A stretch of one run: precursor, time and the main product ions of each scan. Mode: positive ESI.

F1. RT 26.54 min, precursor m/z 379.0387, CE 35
	309.936;30
	310.947;100

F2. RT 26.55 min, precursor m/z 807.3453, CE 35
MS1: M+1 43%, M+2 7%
	613.224;29
	645.193;17
	652.212;5
	684.172;5
	775.253;100

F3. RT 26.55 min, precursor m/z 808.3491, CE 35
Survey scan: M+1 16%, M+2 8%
	613.211;29
	614.231;9
	645.198;16
	646.264;4
	652.234;4
	684.189;6
	775.218;100
	776.214;33

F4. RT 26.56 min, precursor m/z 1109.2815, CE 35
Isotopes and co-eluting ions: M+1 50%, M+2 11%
	563.120;4
	776.385;22
	867.561;18
	872.049;29
	883.358;4
	934.533;5
	950.291;14
	1015.525;8
	1049.985;16
	1050.714;34
	1051.597;91
	1080.314;15
	1084.171;41
	1087.349;11
	1090.756;39
	1091.867;4
	1094.469;100

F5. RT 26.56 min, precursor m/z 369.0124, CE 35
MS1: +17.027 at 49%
	121.060;2
	137.021;3
	154.995;100
	197.125;5
	214.964;8
	247.154;3
	302.927;3
	324.061;2
	350.989;7
	353.032;12

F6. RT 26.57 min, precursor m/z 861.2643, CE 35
	534.163;3
	546.194;3
	576.214;4
	666.251;4
	667.143;43
	699.001;100
	706.173;3
	738.083;12
	739.155;2
	828.147;4
	829.192;37

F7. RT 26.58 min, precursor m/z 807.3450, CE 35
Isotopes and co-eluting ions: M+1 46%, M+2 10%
	490.188;2
	613.145;29
	645.243;16
	652.190;4
	684.115;5
	775.215;100

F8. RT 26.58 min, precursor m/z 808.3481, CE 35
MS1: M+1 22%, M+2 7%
	613.206;31
	614.212;10
	645.130;15
	646.298;5
	652.227;4
	653.199;2
	684.140;5
	775.215;100
	776.216;38

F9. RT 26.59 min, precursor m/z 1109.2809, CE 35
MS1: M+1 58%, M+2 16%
	462.218;4
	621.350;14
	843.065;4
	848.509;4
	874.938;26
	884.454;7
	888.342;11
	904.640;11
	994.800;9
	1007.933;27
	1051.577;100
	1060.299;21
	1072.394;4
	1077.309;8
	1091.314;59
	1092.002;7

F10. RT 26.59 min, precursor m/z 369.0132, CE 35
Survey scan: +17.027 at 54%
	121.023;2
	137.020;3
	154.972;100
	197.119;8
	214.978;10
	324.054;3
	327.187;3
	351.042;9
	352.969;16

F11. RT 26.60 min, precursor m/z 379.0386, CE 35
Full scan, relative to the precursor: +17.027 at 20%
	309.991;34
	310.976;100

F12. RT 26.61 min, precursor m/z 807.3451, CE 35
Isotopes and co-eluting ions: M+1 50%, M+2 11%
	613.179;32
	645.111;15
	652.221;4
	684.234;5
	775.166;100

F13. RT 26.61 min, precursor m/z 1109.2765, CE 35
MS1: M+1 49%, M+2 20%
	595.101;7
	689.443;17
	691.435;7
	743.438;9
	753.369;15
	809.647;4
	848.631;5
	878.050;11
	909.826;5
	933.906;12
	941.134;13
	965.286;5
	980.559;15
	990.416;4
	1007.674;20
	1051.141;65
	1051.749;100
	1072.883;5
	1073.535;5
	1091.708;64

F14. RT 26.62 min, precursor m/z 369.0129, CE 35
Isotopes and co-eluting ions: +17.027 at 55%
	137.049;2
	155.002;100
	197.130;6
	214.997;10
	302.958;4
	351.070;7
	353.059;12

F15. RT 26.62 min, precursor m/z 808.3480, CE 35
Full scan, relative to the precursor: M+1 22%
	522.139;2
	613.191;34
	614.285;30
	645.169;18
	646.237;10
	652.248;4
	653.233;4
	684.226;5
	685.183;5
	775.250;100
	776.217;90

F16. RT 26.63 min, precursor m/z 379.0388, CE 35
	310.082;36
	311.037;100

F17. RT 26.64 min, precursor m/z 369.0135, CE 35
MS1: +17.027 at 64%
	120.914;3
	137.070;3
	154.959;100
	197.143;5
	215.070;7
	327.264;2
	351.065;6
	353.052;17

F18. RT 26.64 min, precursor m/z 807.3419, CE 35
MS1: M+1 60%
	490.197;2
	595.126;4
	613.268;34
	645.132;14
	652.180;5
	684.132;5
	775.194;100

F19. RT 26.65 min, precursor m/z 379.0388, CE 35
	309.998;33
	310.960;100

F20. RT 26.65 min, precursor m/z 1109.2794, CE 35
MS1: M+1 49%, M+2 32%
	634.490;4
	697.719;12
	825.109;32
	847.580;32
	848.871;6
	902.651;4
	915.036;18
	934.895;5
	947.074;8
	950.773;6
	1004.926;9
	1023.201;27
	1050.441;16
	1051.509;100
	1065.572;6
	1079.726;8
	1091.221;12
	1091.999;4
	1092.733;11

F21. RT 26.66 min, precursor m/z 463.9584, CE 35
	280.006;2
	287.163;20
	288.100;5
	399.052;3
	400.043;2
	417.859;9
	422.867;100
	431.384;2
	432.151;2
	445.087;10
	445.968;11
	448.070;3

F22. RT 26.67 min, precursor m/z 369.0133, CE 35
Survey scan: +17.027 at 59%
	121.095;2
	154.944;100
	197.140;9
	215.017;6
	302.858;3
	325.073;2
	327.277;5
	328.261;2
	333.162;4
	337.064;5
	350.407;3
	351.060;9
	353.079;37

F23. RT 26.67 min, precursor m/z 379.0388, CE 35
	310.018;31
	310.998;100

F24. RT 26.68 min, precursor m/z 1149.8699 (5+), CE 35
	449.656;15
	835.569;15
	881.791;28
	955.269;19
	975.099;31
	1050.337;17
	1070.749;20
	1081.304;20
	1084.330;33
	1106.907;15
	1119.103;22
	1133.649;40
	1235.665;19
	1269.449;16
	1279.497;22
	1284.863;52
	1312.055;17
	1316.243;22
	1327.051;100
	1333.731;40
	1355.100;26
	1378.945;15
	1384.511;34
	1453.135;15
	1458.627;28
	1467.728;15
	1516.823;21
	1538.885;16

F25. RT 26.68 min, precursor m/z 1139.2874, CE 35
	914.447;3
	978.588;2
	1010.579;4
	1053.682;3
	1081.592;100
	1119.940;4
	1121.590;39

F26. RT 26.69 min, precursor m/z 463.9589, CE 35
	287.121;18
	288.053;5
	334.114;2
	357.432;5
	369.414;2
	411.852;2
	417.772;11
	418.408;2
	422.908;100
	430.981;2
	432.903;3
	445.141;13
	446.046;16
	447.051;4
	448.056;5

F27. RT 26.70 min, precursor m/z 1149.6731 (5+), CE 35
	508.151;16
	760.420;31
	802.561;16
	988.291;23
	1034.237;28
	1072.051;23
	1084.330;67
	1106.604;32
	1110.156;38
	1126.491;25
	1175.351;23
	1256.473;39
	1261.981;17
	1276.196;17
	1277.870;19
	1278.636;37
	1284.594;100
	1327.060;34
	1334.415;17
	1360.365;23
	1372.514;32
	1378.428;16
	1403.717;16
	1467.287;23
	1473.270;19
	1489.396;16
	1514.848;28
	1612.849;16

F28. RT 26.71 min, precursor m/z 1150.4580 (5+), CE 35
	609.396;9
	917.613;11
	1021.486;12
	1061.646;14
	1084.592;32
	1110.583;14
	1127.082;100
	1176.127;15
	1228.147;8
	1236.099;11
	1274.383;8
	1279.019;8
	1279.815;14
	1280.598;10
	1285.087;86
	1327.321;48
	1333.628;17
	1334.511;12
	1362.005;9
	1385.821;8
	1467.284;8
	1468.131;9
	1489.899;10
	1516.685;21
	1517.566;9
	1665.260;14
	1763.180;8
	1763.965;8

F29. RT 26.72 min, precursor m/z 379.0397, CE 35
	310.037;44
	310.960;100

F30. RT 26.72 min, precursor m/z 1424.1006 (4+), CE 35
	689.408;47
	855.601;10
	867.201;9
	946.076;20
	1091.130;18
	1191.955;35
	1292.069;100
	1488.978;15
	1911.239;34
	1999.807;10

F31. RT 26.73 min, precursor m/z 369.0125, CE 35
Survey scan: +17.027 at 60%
	137.026;3
	154.995;100
	196.971;3
	215.071;9
	238.973;2
	282.248;3
	283.044;3
	303.086;4
	322.958;6
	324.220;4
	325.042;6
	327.196;16
	328.258;6
	333.060;2
	336.402;3
	337.148;3
	339.144;2
	345.072;2
	350.175;8
	351.135;19
	352.904;69
	353.693;2
	356.901;4
	359.941;2

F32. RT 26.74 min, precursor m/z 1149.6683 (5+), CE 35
	889.528;13
	911.882;14
	917.119;16
	945.982;16
	1017.812;16
	1021.413;13
	1061.914;12
	1084.104;24
	1106.961;19
	1110.243;13
	1122.980;16
	1126.861;100
	1167.072;17
	1175.377;17
	1228.054;14
	1236.359;25
	1249.077;14
	1249.687;25
	1269.342;17
	1279.626;19
	1284.662;46
	1285.522;30
	1327.032;53
	1334.057;21
	1364.100;14
	1378.656;24
	1467.874;30
	1516.437;23

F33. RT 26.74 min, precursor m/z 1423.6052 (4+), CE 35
	1086.314;100
	1506.204;9

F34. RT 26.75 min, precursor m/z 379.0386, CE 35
	310.106;41
	311.033;100

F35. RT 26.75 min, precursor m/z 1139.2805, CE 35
	1010.646;6
	1053.612;4
	1081.657;100
	1121.619;39
	1122.277;2

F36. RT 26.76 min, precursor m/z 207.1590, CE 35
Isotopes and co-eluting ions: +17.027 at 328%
	133.047;47
	145.100;32
	151.129;100
	191.014;28
	192.145;3
	193.037;4

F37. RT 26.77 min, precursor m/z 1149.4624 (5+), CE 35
	804.831;10
	832.967;10
	917.462;20
	954.787;8
	1021.089;18
	1047.755;11
	1083.878;38
	1114.257;10
	1121.313;18
	1126.530;100
	1128.437;14
	1235.986;27
	1255.862;23
	1279.436;15
	1284.594;54
	1291.534;13
	1316.001;11
	1326.650;26
	1327.351;16
	1334.667;10
	1355.212;18
	1360.525;15
	1489.066;15
	1501.347;10
	1516.727;13
	1540.897;18
	1622.297;9
	1904.555;14

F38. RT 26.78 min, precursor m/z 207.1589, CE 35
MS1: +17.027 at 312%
	89.127;22
	133.100;49
	145.060;32
	151.060;100
	191.038;22
	192.190;2
	193.046;3

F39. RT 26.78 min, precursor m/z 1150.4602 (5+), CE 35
	609.318;16
	1084.554;25
	1104.292;9
	1110.445;13
	1127.014;56
	1175.780;16
	1227.761;14
	1235.945;17
	1236.917;9
	1275.956;9
	1279.541;11
	1280.281;13
	1285.209;100
	1313.454;10
	1327.031;8
	1327.694;42
	1333.596;24
	1334.350;14
	1361.228;13
	1379.923;10
	1384.622;10
	1408.497;9
	1468.429;9
	1516.434;23
	1517.452;14
	1638.742;9
	1665.148;12
	1763.376;9

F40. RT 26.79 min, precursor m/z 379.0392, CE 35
	310.027;33
	311.015;100

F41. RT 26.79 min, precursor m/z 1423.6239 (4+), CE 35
	978.121;100
	1383.793;34
	1405.335;98

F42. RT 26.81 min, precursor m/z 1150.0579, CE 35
	440.145;16
	509.609;10
	609.222;13
	718.304;8
	736.251;11
	862.097;9
	873.002;8
	912.315;9
	917.542;10
	919.173;8
	947.446;8
	955.895;9
	973.840;10
	982.578;17
	1003.553;11
	1016.351;16
	1018.149;10
	1021.444;8
	1043.548;9
	1054.670;8
	1084.254;65
	1091.998;10
	1101.586;17
	1109.839;10
	1110.475;17
	1126.568;100
	1127.604;24
	1128.676;14

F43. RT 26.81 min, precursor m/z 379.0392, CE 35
	310.012;33
	310.961;100

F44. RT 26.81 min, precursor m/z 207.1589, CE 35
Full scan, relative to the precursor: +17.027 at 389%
	89.042;23
	133.088;54
	145.123;34
	151.081;100
	189.179;2
	191.020;30
	192.228;3
	192.932;5

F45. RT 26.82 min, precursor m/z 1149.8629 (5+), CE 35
	609.354;12
	736.429;11
	1061.409;13
	1084.317;25
	1106.824;9
	1109.833;10
	1110.810;11
	1126.787;100
	1256.055;9
	1279.507;11
	1284.641;58
	1285.432;13
	1294.381;9
	1327.085;40
	1333.394;13
	1334.291;14
	1355.230;10
	1360.673;13
	1378.303;11
	1384.422;12
	1431.727;9
	1467.561;12
	1472.792;10
	1489.194;13
	1515.809;18
	1516.683;24
	1664.616;13
	1665.385;11

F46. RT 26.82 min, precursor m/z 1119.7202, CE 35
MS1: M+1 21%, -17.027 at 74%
	771.984;42
	810.442;100
	907.030;16
	941.973;9
	957.155;29
	992.818;28
	995.225;40
	1065.866;63
	1090.558;14

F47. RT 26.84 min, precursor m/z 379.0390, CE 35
	310.034;33
	311.016;100

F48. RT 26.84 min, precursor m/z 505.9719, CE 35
	261.143;2
	283.070;6
	284.133;4
	336.347;2
	343.279;3
	414.044;3
	450.831;2
	461.106;4
	464.680;9
	468.330;2
	473.013;67
	474.026;100
	487.219;31
	488.134;43
	488.996;48
	490.049;66
	496.485;4

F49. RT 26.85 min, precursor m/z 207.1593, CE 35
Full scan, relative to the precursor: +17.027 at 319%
	133.128;55
	145.080;35
	151.062;100
	190.958;45
	192.000;4
	192.963;7

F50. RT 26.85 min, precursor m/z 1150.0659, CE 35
	553.132;4
	609.432;7
	637.187;5
	736.311;11
	889.435;5
	913.564;5
	947.493;4
	959.789;6
	979.990;5
	988.059;5
	1003.487;6
	1018.138;6
	1021.239;8
	1054.950;4
	1061.442;18
	1083.938;28
	1084.541;9
	1095.025;4
	1100.427;16
	1102.547;4
	1110.214;21
	1110.888;5
	1114.429;7
	1117.692;8
	1123.025;20
	1126.667;100
	1129.053;4
	1131.986;5

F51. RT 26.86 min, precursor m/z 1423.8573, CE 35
	534.036;61
	625.823;18
	660.979;52
	675.144;35
	957.917;35
	1071.028;16
	1090.429;55
	1119.146;100
	1190.989;26
	1291.106;18
	1291.906;36

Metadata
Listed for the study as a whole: Allium tuberosum, Allium fistulosum x Allium tuberosum, Allium fistulosum, blank sample
Mass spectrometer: LTQ-FT (Thermo Fisher Scientific)
Sample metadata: organism: Allium fistulosum; cultivar: Nissatonegi; tissue: leaf
Data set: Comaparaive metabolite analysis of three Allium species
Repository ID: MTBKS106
